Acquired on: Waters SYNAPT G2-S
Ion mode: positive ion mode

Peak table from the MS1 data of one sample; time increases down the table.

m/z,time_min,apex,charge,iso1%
300.313,11.54,2.2e2,-,-
311.139,11.54,4.0e2,-,-
288.279,11.54,3.9e2,-,-
423.260,11.54,2.8e2,-,-
524.665,11.55,2.9e2,-,-
332.354,11.55,2.3e2,-,-
429.057,11.55,5.0e2,-,-
595.323,11.55,4.2e2,-,-
461.198,11.55,4.0e2,-,-
371.186,11.55,3.5e2,-,-
514.176,11.55,3.0e2,-,-
135.140,11.55,2.5e2,-,-
1042.269,11.56,4.5e2,1,51
770.125,11.56,4.2e2,-,-
285.313,11.56,3.1e2,-,-
149.083,11.56,3.0e2,-,-
467.227,11.56,2.9e2,-,-
594.772,11.56,2.8e2,-,-
194.142,11.56,2.7e2,-,-
266.232,11.56,2.4e2,-,-
111.114,11.56,4.1e2,-,-
591.294,11.56,3.3e2,-,-
133.108,11.56,3.2e2,-,-
219.234,11.56,2.8e2,-,-
444.225,11.56,2.7e2,-,-
350.274,11.56,2.7e2,-,-
394.332,11.56,2.2e2,-,-
1007.315,11.56,4.9e2,-,-
399.295,11.56,3.3e2,-,-
396.298,11.56,3.3e2,-,-
1030.345,11.56,3.0e2,-,-
279.254,11.56,2.4e2,-,-
769.139,11.57,5.4e2,-,-
630.630,11.57,4.1e2,-,-
321.263,11.57,2.4e2,-,-
460.200,11.57,4.2e2,-,-
410.048,11.57,4.1e2,-,-
396.292,11.57,3.8e2,-,-
605.616,11.57,2.8e2,-,-
285.311,11.57,2.7e2,-,-
124.047,11.57,2.4e2,-,-
245.253,11.57,2.4e2,-,-
514.677,11.57,2.3e2,-,-
339.179,11.58,4.6e2,-,-
300.311,11.58,2.2e2,-,-
244.252,11.58,5.0e2,-,-
330.339,11.58,3.5e2,-,-
540.367,11.58,3.2e2,-,-
1064.243,11.58,3.0e2,1,88
377.358,11.58,2.6e2,-,-
493.681,11.58,2.5e2,-,-
577.322,11.58,4.8e2,-,-
283.285,11.58,4.2e2,-,-
766.664,11.58,3.6e2,-,-
238.248,11.58,3.2e2,-,-
495.267,11.59,5.1e2,-,-
514.179,11.59,4.4e2,-,-
475.170,11.59,4.1e2,-,-
461.207,11.59,3.7e2,-,-
461.194,11.59,4.9e2,-,-
622.799,11.59,3.6e2,2,70
1070.275,11.59,3.3e2,-,-
332.350,11.60,3.2e2,-,-
516.361,11.60,3.1e2,-,-
228.291,11.60,2.6e2,-,-
504.696,11.61,3.3e2,-,-
421.356,11.61,3.0e2,-,-
409.307,11.61,2.6e2,-,-
422.246,11.61,3.6e2,-,-
320.312,11.61,3.5e2,-,-
471.341,11.62,4.3e2,1,35
1021.372,11.62,3.8e2,1,59
371.351,11.62,3.6e2,-,-
1022.347,11.62,3.4e2,-,-
522.664,11.62,3.0e2,-,-
350.276,11.62,2.7e2,-,-
330.273,11.62,2.7e2,-,-
327.256,11.62,2.5e2,-,-
346.333,11.62,2.5e2,-,-
401.301,11.62,2.2e2,-,-
355.174,11.62,3.9e2,-,-
99.006,11.62,3.6e2,-,-
381.271,11.62,3.6e2,-,-
241.260,11.62,3.1e2,-,-
517.707,11.62,3.0e2,-,-
1070.262,11.62,2.8e2,-,-
790.568,11.62,2.4e2,-,-
385.582,11.62,5.2e2,-,-
1008.337,11.62,3.2e2,-,-
627.776,11.62,2.6e2,2,75
281.271,11.62,2.4e2,-,-
1030.345,11.63,3.0e2,-,-
415.169,11.63,2.5e2,-,-
403.340,11.63,4.9e2,-,-
577.316,11.63,4.1e2,-,-
103.097,11.63,3.4e2,-,-
357.261,11.63,3.3e2,-,-
269.290,11.63,2.8e2,-,-
279.254,11.63,2.8e2,-,-
605.615,11.63,2.6e2,-,-
473.415,11.63,2.3e2,-,-
517.712,11.63,3.1e2,-,-
219.236,11.63,3.0e2,-,-
622.805,11.63,2.8e2,-,-
369.264,11.63,2.7e2,-,-
606.566,11.63,2.5e2,-,-
1028.309,11.64,3.8e2,-,-
461.340,11.64,3.4e2,-,-
766.656,11.64,3.3e2,-,-
630.626,11.64,3.0e2,-,-
423.260,11.64,2.8e2,-,-
929.702,11.64,2.5e2,-,-
421.237,11.64,4.0e2,-,-
1049.302,11.64,3.5e2,-,-
421.351,11.64,3.4e2,-,-
319.248,11.64,3.2e2,-,-
1042.336,11.64,3.0e2,-,-
343.317,11.65,4.3e2,-,-
140.025,11.66,3.2e2,-,-
354.306,11.67,5.5e2,-,-
1030.331,11.67,2.7e2,-,-
187.168,11.67,3.4e2,-,-
480.291,11.67,3.0e2,-,-
415.340,11.67,2.5e2,-,-
513.681,11.67,3.9e2,-,-
1027.291,11.67,3.1e2,-,-
305.325,11.67,3.0e2,-,-
504.691,11.67,2.8e2,-,-
465.269,11.68,3.5e2,-,-
770.125,11.68,3.4e2,-,-
289.177,11.68,3.1e2,-,-
792.670,11.68,2.9e2,-,-
355.309,11.68,2.4e2,-,-
325.236,11.68,2.4e2,-,-
525.313,11.72,2.6e2,-,-
627.784,11.72,2.5e2,-,-
633.285,11.74,5.5e2,-,-
559.381,11.74,3.7e2,1,44
1021.348,11.74,4.1e2,-,-
634.279,11.74,4.0e2,-,-
1028.301,11.74,3.8e2,-,-
519.195,11.74,3.1e2,-,-
396.293,11.74,3.1e2,-,-
195.145,11.74,3.0e2,-,-
290.111,11.74,3.0e2,-,-
522.165,11.74,2.8e2,-,-
503.289,11.74,2.6e2,-,-
559.389,11.75,3.7e2,1,44
583.308,11.75,2.8e2,-,-
401.286,11.75,4.8e2,-,-
598.330,11.75,4.6e2,-,-
928.703,11.75,2.4e2,-,-
443.219,11.76,5.5e2,-,-
422.358,11.76,3.1e2,-,-
599.294,11.76,3.1e2,-,-
359.126,11.77,3.9e2,-,-
409.301,11.77,2.9e2,-,-
339.182,11.77,2.5e2,-,-
399.288,11.77,2.2e2,-,-
504.224,11.78,4.0e2,-,-
383.348,11.78,3.8e2,-,-
563.218,11.78,2.4e2,-,-
634.286,11.79,2.7e2,-,-
195.146,11.79,2.4e2,-,-
259.306,11.79,2.3e2,-,-
583.315,11.79,5.0e2,-,-
425.386,11.79,4.5e2,-,-
354.309,11.79,4.4e2,-,-
380.357,11.79,4.3e2,-,-
99.006,11.79,3.2e2,-,-
241.258,11.79,3.1e2,-,-
290.109,11.79,2.7e2,-,-
548.249,11.79,2.7e2,-,-
228.292,11.79,2.4e2,-,-
281.272,11.79,2.4e2,-,-
1064.253,11.79,2.3e2,-,-
569.328,11.79,3.0e2,-,-
159.082,11.79,2.7e2,-,-
521.655,11.80,5.5e2,-,-
1042.271,11.80,4.2e2,-,-
465.401,11.80,3.7e2,-,-
515.355,11.80,3.6e2,-,-
279.256,11.80,3.6e2,-,-
350.277,11.80,3.1e2,-,-
149.048,11.80,3.0e2,-,-
177.135,11.80,2.2e2,-,-
467.222,11.80,4.5e2,-,-
524.326,11.80,4.2e2,-,-
329.275,11.80,4.2e2,-,-
539.288,11.80,3.9e2,1,51
230.115,11.80,3.5e2,-,-
297.264,11.80,3.4e2,-,-
618.627,11.80,3.3e2,-,-
359.122,11.80,3.3e2,-,-
372.368,11.80,2.7e2,-,-
603.416,11.81,2.8e2,-,-
457.309,11.81,2.7e2,-,-
452.411,11.81,4.8e2,-,-
386.315,11.81,4.8e2,-,-
1070.271,11.81,2.4e2,-,-
170.153,11.82,5.2e2,-,-
354.304,11.82,3.9e2,-,-
471.338,11.82,3.7e2,-,-
408.389,11.82,3.3e2,-,-
509.436,11.82,2.5e2,-,-
236.191,11.82,2.3e2,-,-
489.334,11.82,4.6e2,-,-
437.332,11.82,3.9e2,-,-
327.101,11.82,3.3e2,-,-
591.268,11.83,4.6e2,1,50
1049.293,11.83,2.6e2,-,-
496.436,11.84,4.8e2,-,-
782.647,11.84,3.5e2,-,-
396.294,11.84,3.1e2,-,-
577.315,11.84,3.0e2,-,-
200.225,11.85,3.2e2,-,-
981.587,11.85,2.8e2,-,-
519.197,11.85,2.5e2,-,-
627.337,11.86,3.2e2,-,-
59.079,11.86,3.1e2,-,-
954.712,11.86,2.3e2,-,-
89.081,11.86,4.1e2,-,-
498.367,11.86,3.7e2,-,-
782.654,11.86,3.2e2,-,-
401.290,11.86,2.4e2,-,-
301.305,11.87,5.2e2,-,-
283.287,11.87,4.4e2,-,-
499.354,11.87,3.5e2,-,-
533.360,11.87,3.2e2,-,-
473.415,11.87,3.1e2,-,-
730.935,11.87,2.8e2,-,-
297.260,11.87,2.7e2,-,-
124.110,11.87,2.6e2,-,-
281.273,11.87,2.4e2,-,-
849.517,11.87,4.0e2,-,-
371.348,11.87,3.1e2,-,-
583.312,11.87,3.0e2,-,-
411.322,11.87,2.4e2,-,-
474.366,11.87,4.6e2,-,-
325.235,11.87,3.9e2,-,-
655.393,11.88,4.0e2,1,39
622.799,11.88,3.5e2,2,74
518.388,11.88,3.1e2,-,-
509.435,11.88,2.6e2,-,-
371.184,11.88,2.5e2,-,-
980.583,11.88,5.2e2,-,-
937.557,11.88,4.6e2,1,36
1021.364,11.88,3.6e2,-,-
437.333,11.88,3.5e2,-,-
1024.607,11.88,3.4e2,-,-
612.365,11.88,3.3e2,-,-
380.355,11.88,3.0e2,-,-
1030.334,11.88,2.4e2,-,-
792.674,11.88,2.3e2,-,-
495.404,11.89,4.2e2,-,-
279.255,11.89,3.3e2,-,-
399.198,11.89,3.0e2,-,-
401.284,11.89,2.9e2,-,-
490.334,11.89,2.8e2,-,-
350.278,11.89,2.8e2,-,-
1048.289,11.89,5.2e2,-,-
928.696,11.89,4.1e2,-,-
385.202,11.89,4.0e2,-,-
511.703,11.89,3.0e2,-,-
159.083,11.89,2.5e2,-,-
1069.636,11.89,2.5e2,-,-
603.408,11.89,2.4e2,-,-
461.341,11.89,2.3e2,-,-
385.198,11.90,4.8e2,-,-
459.325,11.90,3.3e2,-,-
425.387,11.90,3.1e2,-,-
849.510,11.93,4.7e2,1,70
105.056,11.93,4.6e2,-,-
937.564,11.93,4.6e2,-,-
655.386,11.93,3.6e2,-,-
171.173,11.93,2.2e2,-,-
1042.261,11.94,2.3e2,-,-
663.340,11.95,3.1e2,1,50
635.294,11.95,2.9e2,-,-
327.256,11.95,2.3e2,-,-
373.327,11.95,3.0e2,-,-
437.329,11.95,2.6e2,-,-
498.363,11.95,5.1e2,-,-
474.362,11.95,4.6e2,-,-
399.294,11.95,4.2e2,-,-
467.219,11.95,2.7e2,-,-
411.321,11.95,2.4e2,-,-
580.316,11.96,3.9e2,-,-
622.804,11.96,3.7e2,1,65
365.293,11.96,3.7e2,-,-
1007.345,11.96,3.6e2,-,-
561.400,11.96,3.5e2,-,-
422.358,11.96,2.9e2,-,-
569.316,11.97,4.2e2,1,44
419.334,11.97,2.4e2,-,-
342.118,11.97,4.0e2,-,-
170.153,11.97,3.6e2,-,-
577.529,11.97,2.4e2,-,-
806.495,11.97,2.2e2,-,-
421.350,11.97,3.8e2,-,-
264.087,11.97,3.0e2,-,-
473.341,11.98,4.8e2,-,-
540.459,11.98,4.0e2,-,-
421.241,11.98,3.9e2,-,-
133.109,11.98,3.8e2,-,-
425.384,11.98,3.5e2,-,-
230.112,11.98,3.1e2,-,-
471.343,11.98,3.1e2,-,-
321.260,11.98,2.7e2,-,-
509.432,11.98,2.5e2,-,-
770.124,11.98,2.4e2,-,-
408.386,11.98,2.3e2,-,-
1048.278,11.98,3.7e2,-,-
339.179,11.98,3.1e2,-,-
440.376,11.98,2.9e2,-,-
553.456,11.98,2.9e2,-,-
601.293,11.98,2.7e2,-,-
688.529,11.98,2.7e2,-,-
457.337,11.98,2.5e2,-,-
433.350,11.98,2.3e2,-,-
1132.769,11.98,2.3e2,-,-
618.315,11.98,4.9e2,-,-
663.346,11.98,3.0e2,-,-
316.308,11.98,2.8e2,-,-
400.360,11.98,2.6e2,-,-
473.416,11.98,2.5e2,-,-
332.351,11.99,5.1e2,-,-
285.358,11.99,4.0e2,-,-
551.309,11.99,3.0e2,-,-
403.341,11.99,2.7e2,-,-
460.198,11.99,2.7e2,-,-
937.563,12.00,5.5e2,-,-
627.775,12.00,4.2e2,-,-
597.321,12.01,5.0e2,-,-
644.506,12.01,4.9e2,1,39
621.285,12.01,4.4e2,-,-
577.384,12.01,3.8e2,-,-
620.442,12.01,2.5e2,-,-
379.322,12.01,2.4e2,-,-
532.398,12.01,3.4e2,-,-
452.413,12.01,3.3e2,-,-
335.302,12.01,2.9e2,-,-
511.703,12.01,2.4e2,-,-
561.411,12.02,4.8e2,-,-
495.399,12.02,2.9e2,-,-
409.304,12.02,2.8e2,-,-
1036.367,12.02,2.6e2,-,-
717.441,12.02,2.3e2,-,-
893.545,12.03,4.3e2,-,-
330.270,12.03,2.3e2,-,-
379.326,12.03,4.3e2,-,-
264.085,12.03,3.6e2,-,-
622.344,12.03,3.5e2,-,-
731.438,12.03,3.2e2,-,-
761.462,12.03,3.0e2,-,-
401.306,12.03,2.7e2,-,-
405.279,12.03,2.3e2,-,-
425.389,12.04,5.0e2,-,-
597.338,12.04,4.9e2,-,-
604.620,12.04,4.2e2,-,-
849.503,12.04,4.2e2,-,-
171.174,12.04,4.1e2,-,-
323.104,12.04,3.1e2,-,-
425.337,12.04,2.9e2,-,-
850.524,12.04,2.6e2,-,-
282.302,12.04,2.5e2,-,-
606.558,12.04,2.3e2,-,-
980.579,12.04,3.5e2,-,-
1048.286,12.04,3.3e2,1,61
767.657,12.04,4.5e2,-,-
1007.333,12.04,4.2e2,-,-
631.575,12.04,3.0e2,-,-
672.422,12.04,2.4e2,-,-
631.623,12.04,2.3e2,-,-
111.114,12.05,4.8e2,-,-
285.357,12.05,4.1e2,-,-
393.325,12.05,4.0e2,-,-
430.339,12.05,3.4e2,-,-
580.324,12.05,2.9e2,-,-
343.249,12.05,2.8e2,-,-
140.024,12.05,2.7e2,-,-
623.306,12.05,5.1e2,-,-
892.546,12.05,4.7e2,-,-
600.485,12.05,3.9e2,-,-
591.265,12.05,3.5e2,-,-
761.473,12.05,2.9e2,-,-
510.694,12.05,2.9e2,-,-
790.561,12.05,2.8e2,-,-
1048.298,12.05,2.8e2,-,-
281.269,12.05,2.5e2,-,-
936.567,12.06,4.7e2,-,-
769.128,12.06,4.6e2,-,-
688.522,12.06,2.9e2,-,-
425.339,12.06,2.4e2,-,-
339.180,12.06,2.3e2,-,-
354.303,12.07,2.3e2,-,-
427.324,12.07,3.9e2,-,-
524.321,12.07,3.7e2,-,-
605.433,12.07,3.3e2,-,-
688.533,12.07,2.4e2,-,-
